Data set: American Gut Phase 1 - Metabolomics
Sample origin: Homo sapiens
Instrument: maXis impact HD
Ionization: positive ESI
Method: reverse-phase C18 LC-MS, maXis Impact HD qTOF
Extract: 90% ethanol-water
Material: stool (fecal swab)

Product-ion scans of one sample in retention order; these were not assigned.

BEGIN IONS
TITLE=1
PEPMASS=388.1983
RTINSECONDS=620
119.0831 31
216.8963 20
307.0210 31
318.8841 23
341.1943 100
370.0320 19
383.0367 17
385.2964 20
386.2162 15
386.2653 68
386.3618 23
END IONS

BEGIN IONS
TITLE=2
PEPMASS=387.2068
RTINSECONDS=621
133.0798 25
158.9562 29
283.1463 22
340.3692 15
341.1860 48
385.2535 100
END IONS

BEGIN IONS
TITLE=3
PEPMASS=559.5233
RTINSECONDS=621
87.0418 24
158.9592 14
173.9758 9
215.1399 10
229.0014 8
262.1379 8
335.0602 8
390.1454 8
393.2331 6
476.0011 6
515.3183 8
516.3159 9
536.3572 11
536.8615 6
539.3675 6
556.3771 6
557.3724 18
559.5156 100
END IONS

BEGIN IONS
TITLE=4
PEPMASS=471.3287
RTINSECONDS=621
104.9768 5
195.0117 4
216.9218 4
256.0105 6
267.1446 4
302.0792 6
382.9496 7
400.9990 5
403.8910 5
407.0308 6
409.2933 5
451.3743 7
468.5568 7
469.2665 6
469.3205 15
471.3270 100
END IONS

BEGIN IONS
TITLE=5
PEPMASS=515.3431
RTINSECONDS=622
101.0567 24
161.0477 27
213.0513 28
243.9435 28
256.2506 40
377.0505 51
380.9854 24
381.3009 26
383.2538 27
412.2653 38
468.9784 34
473.7376 28
474.9754 24
497.4710 28
512.4239 44
512.5164 100
513.2841 22
513.5114 49
END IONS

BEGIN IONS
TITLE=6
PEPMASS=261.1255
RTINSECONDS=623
90.9726 87
193.0421 57
217.1577 93
259.1496 100
END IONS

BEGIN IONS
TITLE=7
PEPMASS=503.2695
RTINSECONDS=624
90.9752 80
177.1456 28
198.9924 43
284.2866 29
298.0912 49
298.9766 28
411.2312 25
437.1959 28
441.9980 57
457.2763 100
459.2620 30
463.3336 25
483.5842 36
499.4355 23
500.3503 30
501.3024 71
501.3326 64
501.3748 48
END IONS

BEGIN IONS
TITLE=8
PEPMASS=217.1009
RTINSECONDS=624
80.9449 15
90.9734 10
95.0819 8
104.0181 12
116.0519 14
121.0618 8
148.9322 12
217.1030 100
END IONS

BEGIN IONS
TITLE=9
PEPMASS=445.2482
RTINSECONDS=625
90.9743 32
116.9613 18
208.8757 27
303.0933 24
333.0657 18
371.2179 18
385.1803 18
387.7586 20
399.2370 35
401.2198 34
438.7957 28
443.2945 100
443.4121 20
443.5314 33
END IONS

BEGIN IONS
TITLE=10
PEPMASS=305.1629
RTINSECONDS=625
80.9501 58
92.9779 38
217.0863 40
236.9790 47
260.0239 40
303.0929 37
303.1420 100
END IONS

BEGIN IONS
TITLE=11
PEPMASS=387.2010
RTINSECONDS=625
203.0581 6
222.9450 5
283.1541 14
285.1248 6
339.3091 6
341.1932 3
372.1596 5
385.2084 11
385.2542 16
387.1978 100
END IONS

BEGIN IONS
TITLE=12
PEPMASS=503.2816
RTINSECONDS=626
196.9780 5
399.1974 4
418.9199 5
437.1885 6
438.9375 5
441.0677 4
441.4350 4
457.2635 6
457.3068 8
464.4559 6
465.0125 4
480.9999 5
500.3605 3
501.2923 10
501.3380 9
501.5154 5
503.2820 100
END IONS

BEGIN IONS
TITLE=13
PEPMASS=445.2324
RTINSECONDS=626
90.9758 4
177.1294 3
206.8911 5
275.0999 4
288.1223 3
290.7215 3
371.8602 4
377.9643 3
387.2055 3
399.2299 4
400.2601 5
417.2546 4
427.6846 4
442.9801 5
443.2971 24
443.3328 13
445.2385 100
END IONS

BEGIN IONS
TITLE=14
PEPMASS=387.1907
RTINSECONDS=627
197.1034 22
216.9165 17
251.0096 16
304.9842 21
329.1553 20
341.1902 73
370.2303 16
385.1448 16
385.2515 100
385.2954 80
END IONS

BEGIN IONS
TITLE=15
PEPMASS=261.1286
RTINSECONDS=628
90.9708 9
177.0861 4
198.0961 3
233.0374 6
261.1269 100
END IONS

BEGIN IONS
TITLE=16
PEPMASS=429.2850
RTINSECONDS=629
90.9759 14
163.8387 4
167.0688 6
226.9342 5
295.1566 5
371.3345 5
386.9324 4
404.9742 5
425.9305 6
427.3022 100
427.7271 6
END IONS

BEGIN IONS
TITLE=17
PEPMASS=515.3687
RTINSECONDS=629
81.0278 80
137.1100 60
142.8705 63
171.1358 55
199.0112 48
216.8954 88
218.8660 78
344.8631 55
349.1483 85
416.9341 83
439.3842 55
470.3242 80
493.8376 48
498.9911 50
511.9317 85
512.5101 55
513.3416 100
513.5145 78
END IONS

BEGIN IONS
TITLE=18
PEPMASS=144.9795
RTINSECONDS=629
117.9762 4
121.9631 100
131.9629 10
144.9784 34
END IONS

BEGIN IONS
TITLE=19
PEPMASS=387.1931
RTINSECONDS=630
82.9408 5
89.1158 6
178.9700 7
186.9621 6
283.1693 5
318.9990 4
339.8144 5
341.1888 19
342.7064 5
359.7494 6
360.8470 4
385.2557 27
387.1971 100
END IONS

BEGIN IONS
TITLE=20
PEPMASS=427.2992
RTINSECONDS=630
90.9731 14
209.1549 6
218.9975 7
253.8728 8
366.0121 7
394.2108 5
424.9839 10
425.3265 6
425.4876 6
427.3028 100
END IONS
